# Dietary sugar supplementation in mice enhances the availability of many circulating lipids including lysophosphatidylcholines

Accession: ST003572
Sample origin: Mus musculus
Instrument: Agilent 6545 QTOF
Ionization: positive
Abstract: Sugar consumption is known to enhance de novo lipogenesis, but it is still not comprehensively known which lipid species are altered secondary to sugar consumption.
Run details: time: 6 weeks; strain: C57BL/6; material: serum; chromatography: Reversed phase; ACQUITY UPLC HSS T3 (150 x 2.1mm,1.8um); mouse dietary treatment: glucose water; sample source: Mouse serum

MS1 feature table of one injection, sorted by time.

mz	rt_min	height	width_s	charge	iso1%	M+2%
528.4	5.09	3.2e2	5	-	-	-
501.4	5.09	2.8e2	9	-	-	-
688.5	5.09	2.6e2	3	-	-	-
580.4	5.10	8.2e2	10	-	-	-
1276.7	5.10	2.7e2	9	-	-	-
864.5	5.11	6.1e2	16	1	63	-
572.4	5.13	3.0e2	4	-	-	-
528.4	5.15	3.2e2	6	-	-	-
412.9	5.16	3.1e2	16	-	-	-
1496.6	5.16	2.8e2	3	-	-	-
380.3	5.17	8.2e2	16	-	-	-
820.5	5.17	6.8e2	10	1	62	-
195.1	5.17	4.3e2	15	-	-	-
892.5	5.17	3.1e2	9	-	-	-
257.3	5.18	6.0e2	8	-	-	-
313.3	5.18	5.1e2	7	-	-	-
703.5	5.18	2.7e2	3	-	-	-
363.3	5.18	4.7e2	15	-	-	-
414.3	5.18	3.8e2	6	-	-	-
1078.8	5.18	2.9e2	3	-	-	-
476.3	5.19	5.7e2	7	-	-	-
312.3	5.20	9.0e2	10	-	-	-
570.5	5.20	3.0e2	3	-	-	-
616.5	5.22	2.9e2	6	-	-	-
595.4	5.23	3.0e2	5	-	-	-
644.5	5.27	5.4e2	12	-	-	-
299.3	5.30	6.0e2	10	-	-	-
253.3	5.30	4.4e2	9	-	-	-
588.8	5.30	3.7e2	9	-	-	-
572.4	5.31	3.7e2	9	-	-	-
658.5	5.32	1.1e3	23	-	-	-
702.5	5.32	7.0e2	26	-	-	-
776.5	5.32	5.0e2	12	-	-	-
528.4	5.32	3.3e2	3	-	-	-
902.8	5.32	3.2e2	6	-	-	-
263.2	5.32	3.2e2	8	-	-	-
283.3	5.32	1.2e3	28	-	-	-
594.4	5.33	4.8e2	12	-	-	-
600.5	5.36	7.5e2	10	1	37	-
659.5	5.37	5.4e2	26	-	-	-
184.1	5.37	7.4e2	9	-	-	-
484.4	5.37	3.1e2	7	-	-	-
672.4	5.37	2.6e2	3	-	-	-
412.9	5.38	4.1e2	63	-	-	-
544.3	5.39	1.2e3	8	1	31	-
293.3	5.39	1.2e3	8	-	-	-
732.4	5.39	3.8e2	10	-	-	-
521.3	5.39	3.1e2	4	-	-	-
720.3	5.40	5.5e2	8	-	-	-
703.5	5.40	2.8e2	4	-	-	-
412.4	5.42	5.2e2	5	-	-	-
990.7	5.42	3.5e2	18	-	-	-
294.3	5.43	3.1e2	3	-	-	-
283.3	5.45	1.1e3	4	-	-	-
616.5	5.46	3.0e2	13	-	-	-
610.8	5.47	2.9e2	5	-	-	-
556.4	5.47	9.6e2	10	1	41	-
615.5	5.52	6.1e2	27	-	-	-
512.4	5.53	1.1e3	9	-	-	-
1166.7	5.54	3.6e2	18	-	-	-
902.8	5.55	3.0e2	10	-	-	-
748.8	5.56	1.1e3	36	-	-	-
328.4	5.56	9.9e2	13	-	-	-
501.4	5.57	2.6e2	3	-	-	-
527.4	5.57	8.3e2	25	-	-	-
864.5	5.57	3.5e2	6	-	-	-
513.4	5.58	3.5e2	4	-	-	-
588.8	5.59	3.0e2	11	-	-	-
390.9	5.59	2.5e2	5	-	-	-
283.3	5.60	1.1e3	3	-	-	-
329.4	5.61	3.1e2	2	-	-	-
902.8	5.61	3.2e2	8	-	-	-
600.5	5.63	3.7e2	7	-	-	-
263.2	5.63	3.5e2	3	-	-	-
480.3	5.64	1.3e3	8	1	38	-
299.3	5.65	4.7e2	11	-	-	-
360.4	5.66	3.8e2	5	-	-	-
572.4	5.66	3.5e2	8	-	-	-
936.6	5.67	3.0e2	4	-	-	-
820.5	5.67	2.3e2	3	-	-	-
468.4	5.68	9.8e2	10	-	-	-
283.3	5.71	1.2e3	12	-	-	-
484.4	5.71	3.6e2	11	-	-	-
1342.7	5.71	2.9e2	10	-	-	-
892.5	5.71	4.1e2	59	-	-	-
588.8	5.71	3.5e2	5	-	-	-
462.8	5.71	2.7e2	5	-	-	-
465.4	5.73	3.1e2	9	-	-	-
501.4	5.74	3.0e2	8	-	-	-
556.4	5.75	5.4e2	9	-	-	-
286.3	5.77	5.9e2	8	-	-	-
424.4	5.79	7.6e2	11	-	-	-
610.8	5.80	3.5e2	19	-	-	-
336.3	5.81	6.9e2	18	-	-	-
281.2	5.81	1.4e3	8	-	-	-
902.8	5.81	3.8e2	6	-	-	-
263.2	5.82	3.5e2	7	-	-	-
299.3	5.83	4.6e2	5	-	-	-
864.5	5.83	3.0e2	10	-	-	-
660.5	5.84	3.1e2	8	-	-	-
